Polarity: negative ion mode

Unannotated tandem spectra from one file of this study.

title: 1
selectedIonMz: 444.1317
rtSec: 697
Mz: [41.997,59.008,59.011,104.034,126.995,142.022,150.036,216.935,246.070,255.226,270.981,287.932,319.923,343.843,357.083,365.877,403.928,444.133]
i: [0.032,0.036,0.036,0.032,0.032,0.032,1.000,0.032,0.032,0.036,0.032,0.032,0.032,0.036,0.032,0.036,0.032,0.036]

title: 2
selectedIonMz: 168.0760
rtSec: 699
Mz: [61.981,61.988,72.004,78.958,107.044,120.937,121.937,137.018]
i: [0.100,0.517,0.100,0.200,0.100,0.100,1.000,0.083]

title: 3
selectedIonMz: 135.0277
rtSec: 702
Mz: [41.000,47.013,56.995,59.010,65.035,72.993,75.008,76.971,92.019,92.022,93.033,98.946,106.041,116.950]
i: [0.194,0.387,0.387,0.581,0.581,0.581,1.000,0.581,0.194,0.387,1.000,0.387,0.194,0.194]

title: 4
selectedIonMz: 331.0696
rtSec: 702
Mz: [57.974,59.011,61.983,78.917,78.921,99.003,99.055,128.025,128.036,141.016,143.038,143.043,169.061,176.030,185.058,202.031,204.969,244.949,252.925]
i: [1.000,0.789,0.108,0.036,0.072,0.145,0.145,0.036,0.187,0.072,0.108,0.584,0.036,0.030,0.036,0.036,0.145,0.030,0.030]

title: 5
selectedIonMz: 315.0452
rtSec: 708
Mz: [59.009,61.987,223.020,227.052,255.233,271.046]
i: [0.062,0.084,0.042,0.062,1.000,0.516]

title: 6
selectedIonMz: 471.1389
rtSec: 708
Mz: [59.009,59.012,80.921,89.021,97.025,97.029,101.018,101.022,107.034,115.032,119.029,129.017,129.035,149.048,179.047,216.037,221.061,264.936,324.107,348.937,389.027,448.504]
i: [0.079,0.159,0.066,0.940,0.079,0.079,0.159,0.245,0.159,0.159,0.324,0.079,0.079,0.079,0.881,0.066,1.000,0.066,0.079,0.066,0.066,0.066]

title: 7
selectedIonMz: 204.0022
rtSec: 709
Mz: [42.000,59.015,61.986,68.992,78.956,85.067,102.954,120.968,159.925]
i: [0.057,0.138,0.207,0.057,1.000,0.057,0.057,0.207,0.057]

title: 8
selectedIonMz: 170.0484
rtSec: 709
Mz: [73.025]
i: [1.000]

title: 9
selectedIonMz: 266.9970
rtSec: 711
Mz: [59.009,61.986,71.053,78.956,98.957,120.963,137.822,138.979,168.013,182.018]
i: [0.245,1.000,0.214,0.745,0.214,0.500,0.245,1.000,0.214,1.000]

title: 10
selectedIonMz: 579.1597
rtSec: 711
Mz: [61.987,383.114,534.124]
i: [1.000,0.045,0.095]

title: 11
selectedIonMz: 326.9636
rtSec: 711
Mz: [59.010,117.018,135.052,138.999,177.119,209.062,244.960,299.256]
i: [0.598,0.172,0.197,0.803,0.172,0.172,1.000,0.172]

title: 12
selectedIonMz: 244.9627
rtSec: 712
Mz: [59.009,59.012,61.988,85.063,97.057,116.061,129.000,138.997,142.977,166.976,208.937]
i: [0.247,0.616,0.106,0.106,0.106,0.106,0.106,1.000,0.106,0.247,0.247]

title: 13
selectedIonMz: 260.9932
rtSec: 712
Mz: [43.017,75.015,87.015,116.949,123.044,129.061,138.998,178.982,217.097,231.177]
i: [0.078,0.065,0.078,0.078,0.065,0.065,1.000,0.078,0.065,0.078]

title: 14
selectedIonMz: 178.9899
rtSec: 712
Mz: [59.011,73.029,94.977,98.947,120.987]
i: [1.000,0.067,0.044,0.044,0.044]

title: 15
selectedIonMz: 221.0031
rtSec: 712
Mz: [59.009,59.012,71.011,78.918,91.056,107.050,133.071,139.002]
i: [0.183,1.000,0.183,0.123,0.053,0.123,0.053,0.307]

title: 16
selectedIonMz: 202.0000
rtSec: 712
Mz: [44.995,59.011,61.984,73.023,73.027,117.012,117.015]
i: [0.045,0.105,0.210,0.156,1.000,0.051,0.210]

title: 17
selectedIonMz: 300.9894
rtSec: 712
Mz: [59.009,117.012,139.001,220.879,225.027,257.238,282.980]
i: [0.500,0.214,1.000,0.214,0.500,0.214,0.500]

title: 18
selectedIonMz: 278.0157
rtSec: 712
Mz: [59.012,61.985,72.989,74.025,85.029,104.034,113.023]
i: [0.039,1.000,0.069,0.039,0.039,0.064,0.052]

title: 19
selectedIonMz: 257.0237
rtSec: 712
Mz: [59.011,61.985,69.027,73.029,81.034,81.035,87.035,114.996,117.015,141.131,176.929]
i: [0.085,0.257,0.074,0.430,0.085,0.085,0.074,0.074,1.000,0.074,0.085]

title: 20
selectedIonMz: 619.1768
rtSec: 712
Mz: [117.017,146.960,179.055,551.013,558.816]
i: [1.000,0.066,0.066,0.058,0.066]

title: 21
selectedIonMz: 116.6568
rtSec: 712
Mz: [55.020,73.027]
i: [0.036,1.000]

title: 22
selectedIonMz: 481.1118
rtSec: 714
Mz: [61.991,98.961,101.022,117.011,138.971,138.997,143.024,157.010,185.000,199.021,240.997,271.039,276.989,331.019,361.073,413.038]
i: [0.030,0.030,0.035,0.071,0.071,1.000,0.035,0.030,0.035,0.105,0.035,0.035,0.035,0.030,0.499,0.030]

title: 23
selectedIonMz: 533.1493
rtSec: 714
Mz: [44.995,57.034,61.983,63.996,87.009,99.002,101.024,112.036,129.018,145.021,147.027,163.023,191.016]
i: [0.051,0.346,0.179,0.051,0.179,0.120,0.179,0.179,0.787,0.059,0.299,0.059,1.000]

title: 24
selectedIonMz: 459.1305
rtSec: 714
Mz: [73.025,116.926,117.015]
i: [0.136,0.039,1.000]

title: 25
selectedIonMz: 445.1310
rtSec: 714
Mz: [59.010,59.013,61.984,89.019,89.020,103.003,111.046,113.019,141.004,141.011,143.085,157.035,160.038,183.021,217.008,221.059,228.995,247.009,283.020,307.027,346.915,376.087]
i: [0.302,0.753,0.148,0.148,0.302,1.000,0.148,0.451,0.302,0.451,0.130,0.148,0.130,0.130,0.130,0.302,0.148,0.302,0.302,0.130,0.130,0.130]

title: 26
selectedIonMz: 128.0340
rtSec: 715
Mz: [45.992,76.971]
i: [1.000,1.000]

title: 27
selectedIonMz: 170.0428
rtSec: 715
Mz: [41.996]
i: [1.000]

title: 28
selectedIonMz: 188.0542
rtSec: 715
Mz: [41.996,54.033,58.026,59.012,100.074,102.052,128.032]
i: [0.070,0.068,0.089,0.223,0.147,1.000,0.376]

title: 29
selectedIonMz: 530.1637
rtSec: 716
Mz: [128.034,170.038,188.051,410.124]
i: [0.128,0.046,1.000,0.037]

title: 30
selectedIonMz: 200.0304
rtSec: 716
Mz: [61.985,78.956,120.964,138.979,182.020]
i: [0.070,1.000,0.087,0.070,0.070]
